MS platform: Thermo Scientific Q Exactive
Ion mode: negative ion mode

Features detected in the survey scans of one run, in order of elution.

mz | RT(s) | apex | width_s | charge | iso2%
121.032 | 333 | 4.7e4 | 33 | - | -
212.031 | 333 | 4.2e4 | 16 | - | -
173.004 | 335 | 2.9e5 | 10 | - | -
152.883 | 335 | 5.7e4 | 21 | - | -
137.986 | 335 | 5.4e4 | 28 | - | -
130.996 | 336 | 2.2e5 | 22 | - | -
136.891 | 336 | 1.8e5 | 16 | - | -
167.836 | 336 | 1.4e5 | 25 | - | -
169.833 | 336 | 1.1e5 | 30 | - | -
278.975 | 336 | 1.0e5 | 13 | - | -
98.967 | 336 | 9.4e4 | 88 | - | -
323.011 | 336 | 6.0e4 | 12 | - | -
207.047 | 336 | 5.7e4 | 52 | - | -
150.886 | 336 | 5.6e4 | 19 | - | -
97.965 | 336 | 5.1e4 | 24 | - | -
171.832 | 336 | 4.4e4 | 27 | - | -
240.054 | 336 | 3.9e4 | 15 | - | -
132.993 | 336 | 3.9e4 | 21 | - | -
128.999 | 338 | 3.4e5 | 27 | - | -
276.978 | 338 | 2.7e5 | 13 | - | -
108.902 | 338 | 7.0e4 | 73 | - | -
275.981 | 338 | 6.1e4 | 16 | - | -
135.895 | 338 | 5.9e4 | 19 | - | -
210.033 | 338 | 4.6e4 | 15 | - | -
277.978 | 338 | 3.7e4 | 16 | - | -
329.922 | 339 | 1.0e5 | 18 | - | -
110.899 | 339 | 4.9e4 | 40 | - | -
214.028 | 339 | 3.7e4 | 32 | - | -
118.001 | 341 | 1.1e5 | 61 | - | -
144.035 | 341 | 1.0e5 | 82 | - | -
146.032 | 341 | 8.0e4 | 41 | - | -
116.004 | 342 | 1.6e5 | 75 | - | -
174.964 | 344 | 5.2e4 | 48 | - | -
172.048 | 347 | 4.3e4 | 91 | - | -
301.107 | 350 | 1.8e5 | 29 | - | -
224.007 | 350 | 1.3e5 | 55 | - | -
222.010 | 350 | 9.0e4 | 78 | - | -
235.120 | 350 | 5.7e4 | 29 | - | -
303.104 | 350 | 5.4e4 | 30 | - | -
335.125 | 356 | 1.2e5 | 29 | 1 | -
169.007 | 356 | 8.5e4 | 94 | - | -
158.871 | 356 | 8.3e4 | 55 | - | -
371.101 | 356 | 8.0e4 | 24 | 1 | -
171.004 | 357 | 7.8e4 | 82 | - | -
226.004 | 357 | 5.5e4 | 66 | - | -
160.868 | 359 | 3.6e4 | 94 | - | -
333.109 | 360 | 5.0e4 | 59 | - | -
236.033 | 362 | 5.4e4 | 24 | - | -
158.126 | 362 | 4.2e4 | 10 | - | -
157.998 | 363 | 4.3e4 | 18 | - | -
170.051 | 368 | 6.9e4 | 98 | - | -
276.057 | 369 | 3.7e4 | 70 | - | -
278.054 | 372 | 4.1e4 | 85 | - | -
173.072 | 380 | 9.6e4 | 20 | - | -
168.137 | 381 | 1.4e5 | 12 | - | -
158.126 | 381 | 3.7e4 | 52 | - | -
203.950 | 384 | 5.2e4 | 40 | - | -
345.126 | 388 | 8.0e4 | 20 | - | -
120.045 | 388 | 5.9e4 | 42 | - | -
235.005 | 390 | 5.3e4 | 66 | - | -
89.035 | 391 | 4.2e4 | 68 | - | -
386.480 | 391 | 3.6e4 | 27 | - | -
173.004 | 393 | 2.1e5 | 16 | - | -
108.045 | 393 | 2.0e5 | 35 | - | -
227.087 | 393 | 1.6e5 | 19 | - | -
121.053 | 393 | 8.6e4 | 33 | - | -
169.064 | 393 | 8.2e4 | 33 | - | -
151.062 | 393 | 6.7e4 | 61 | - | -
136.040 | 393 | 6.5e4 | 51 | - | -
434.490 | 393 | 4.7e4 | 28 | - | -
167.996 | 394 | 2.6e5 | 29 | - | -
207.043 | 394 | 1.6e5 | 33 | - | -
203.042 | 394 | 1.2e5 | 17 | - | -
360.120 | 394 | 6.9e4 | 30 | - | -
135.048 | 397 | 5.7e4 | 48 | - | -
242.078 | 397 | 4.6e4 | 81 | - | -
221.154 | 399 | 1.4e5 | 39 | - | -
328.168 | 399 | 5.7e4 | 46 | - | -
205.039 | 399 | 4.1e4 | 23 | - | -
236.105 | 400 | 2.0e5 | 37 | 1 | -
784.335 | 400 | 4.2e4 | 36 | - | -
187.039 | 401 | 1.8e5 | 66 | - | -
149.997 | 401 | 8.3e4 | 36 | - | -
678.995 | 401 | 4.1e4 | 19 | - | -
325.008 | 401 | 3.8e4 | 53 | - | -
92.034 | 403 | 3.8e5 | 52 | - | -
153.059 | 403 | 4.7e4 | 49 | - | -
409.320 | 403 | 3.7e4 | 16 | - | -
213.052 | 404 | 1.4e5 | 42 | - | -
117.038 | 404 | 6.3e4 | 42 | - | -
220.147 | 404 | 5.3e4 | 37 | - | -
309.171 | 404 | 4.4e4 | 40 | - | -
183.069 | 404 | 3.7e4 | 128 | - | -
121.032 | 406 | 2.2e5 | 49 | - | -
167.998 | 406 | 1.5e5 | 17 | - | -
150.115 | 406 | 4.3e4 | 16 | - | -
217.030 | 406 | 3.6e4 | 40 | - | -
74.024 | 407 | 2.9e5 | 51 | - | -
211.036 | 407 | 1.2e5 | 40 | - | -
220.031 | 409 | 2.6e5 | 50 | - | -
173.004 | 409 | 2.0e5 | 14 | - | -
147.012 | 409 | 4.2e4 | 14 | - | -
182.057 | 410 | 9.0e4 | 48 | - | -
242.042 | 410 | 3.9e4 | 37 | - | -
218.935 | 411 | 9.8e4 | 10 | - | -
219.142 | 411 | 7.8e4 | 17 | - | -
926.343 | 411 | 4.1e4 | 26 | - | -
228.026 | 411 | 4.0e4 | 39 | - | -
375.114 | 411 | 3.8e4 | 35 | - | -
89.043 | 413 | 1.6e5 | 48 | - | -
189.036 | 413 | 5.5e4 | 68 | - | -
223.038 | 416 | 4.1e4 | 46 | - | -
410.651 | 416 | 3.6e4 | 10 | - | -
221.041 | 417 | 1.3e5 | 46 | - | -
218.933 | 417 | 1.1e5 | 32 | - | -
179.094 | 417 | 4.7e4 | 22 | - | -
251.115 | 419 | 4.6e4 | 17 | - | -
137.083 | 420 | 1.9e5 | 17 | - | -
179.035 | 420 | 1.2e5 | 12 | - | -
219.140 | 420 | 1.1e5 | 50 | - | -
108.057 | 420 | 5.3e4 | 17 | - | -
356.483 | 420 | 3.7e4 | 26 | - | -
165.056 | 422 | 1.1e5 | 9 | - | -
106.041 | 422 | 5.2e4 | 13 | - | -
215.070 | 422 | 3.7e4 | 22 | - | -
225.099 | 423 | 5.1e4 | 17 | - | -
119.025 | 423 | 4.2e4 | 6 | - | -
309.088 | 423 | 4.0e4 | 6 | - | -
149.024 | 424 | 2.0e5 | 74 | - | -
296.617 | 424 | 1.5e5 | 6 | - | -
391.070 | 424 | 1.2e5 | 16 | 1 | 35
295.609 | 424 | 1.1e5 | 6 | - | -
327.181 | 424 | 1.0e5 | 7 | - | -
135.020 | 424 | 9.8e4 | 7 | - | -
91.030 | 424 | 9.0e4 | 6 | - | -
163.015 | 424 | 3.9e4 | 6 | - | -
241.030 | 426 | 9.9e4 | 12 | - | -
311.104 | 426 | 9.4e4 | 6 | - | -
243.046 | 426 | 7.1e4 | 12 | - | -
188.023 | 426 | 7.0e4 | 30 | - | -
243.027 | 426 | 3.9e4 | 9 | - | -
157.087 | 426 | 3.7e4 | 6 | - | -
345.087 | 427 | 3.8e5 | 6 | - | -
127.897 | 427 | 3.4e5 | 39 | - | -
252.055 | 427 | 2.7e5 | 7 | - | -
514.284 | 427 | 1.6e5 | 4 | - | -
192.067 | 427 | 1.6e5 | 6 | - | -
206.082 | 427 | 1.5e5 | 7 | - | -
172.088 | 427 | 1.4e5 | 7 | - | -
216.078 | 427 | 1.2e5 | 7 | - | -
254.051 | 427 | 7.8e4 | 7 | - | -
837.673 | 427 | 5.7e4 | 34 | - | -
164.035 | 427 | 4.0e4 | 32 | - | -
136.863 | 429 | 2.3e5 | 22 | - | -
224.165 | 429 | 1.5e5 | 12 | - | -
188.035 | 429 | 1.3e5 | 9 | - | -
147.066 | 429 | 1.1e5 | 13 | - | -
271.041 | 429 | 5.1e4 | 6 | - | -
160.051 | 429 | 4.8e4 | 9 | - | -
235.049 | 429 | 4.5e4 | 10 | - | -
178.949 | 430 | 1.3e5 | 43 | - | -
136.862 | 430 | 8.4e4 | 22 | - | -
767.335 | 430 | 7.7e4 | 26 | - | -
123.946 | 430 | 4.3e4 | 29 | - | -
138.860 | 430 | 4.2e4 | 19 | - | -
596.496 | 432 | 1.7e5 | 33 | - | -
178.051 | 432 | 1.3e5 | 9 | - | -
570.993 | 432 | 1.1e5 | 29 | - | -
141.029 | 432 | 1.1e5 | 20 | - | -
802.004 | 432 | 1.1e5 | 27 | - | -
143.027 | 432 | 1.0e5 | 20 | - | -
70.965 | 432 | 1.0e5 | 22 | - | -
801.338 | 432 | 9.6e4 | 26 | - | -
87.999 | 432 | 8.0e4 | 14 | - | -
621.001 | 432 | 7.7e4 | 30 | - | -
694.334 | 432 | 7.1e4 | 26 | - | -
943.012 | 432 | 6.9e4 | 27 | - | -
194.065 | 432 | 6.4e4 | 32 | - | -
540.496 | 432 | 6.4e4 | 26 | - | -
757.503 | 432 | 5.7e4 | 17 | - | -
409.092 | 432 | 5.3e4 | 10 | - | -
728.671 | 432 | 4.8e4 | 23 | - | -
838.337 | 432 | 4.8e4 | 26 | - | -
233.045 | 432 | 4.1e4 | 27 | - | -
624.995 | 433 | 1.6e5 | 30 | 1 | 32
514.994 | 433 | 1.5e5 | 29 | - | -
692.004 | 433 | 1.1e5 | 29 | - | -
640.332 | 433 | 9.1e4 | 29 | - | -
729.336 | 433 | 7.7e4 | 24 | - | -
786.001 | 433 | 6.5e4 | 29 | - | -
675.668 | 433 | 6.1e4 | 23 | - | -
980.677 | 433 | 4.8e4 | 34 | - | -
978.680 | 433 | 4.4e4 | 17 | - | -
620.002 | 433 | 4.2e4 | 24 | - | -
661.994 | 433 | 4.0e4 | 9 | - | -
105.989 | 433 | 3.9e4 | 6 | - | -
172.098 | 435 | 4.2e5 | 9 | - | -
598.493 | 435 | 1.3e5 | 30 | - | -
542.494 | 435 | 1.1e5 | 29 | - | -
201.967 | 435 | 7.1e4 | 30 | - | -
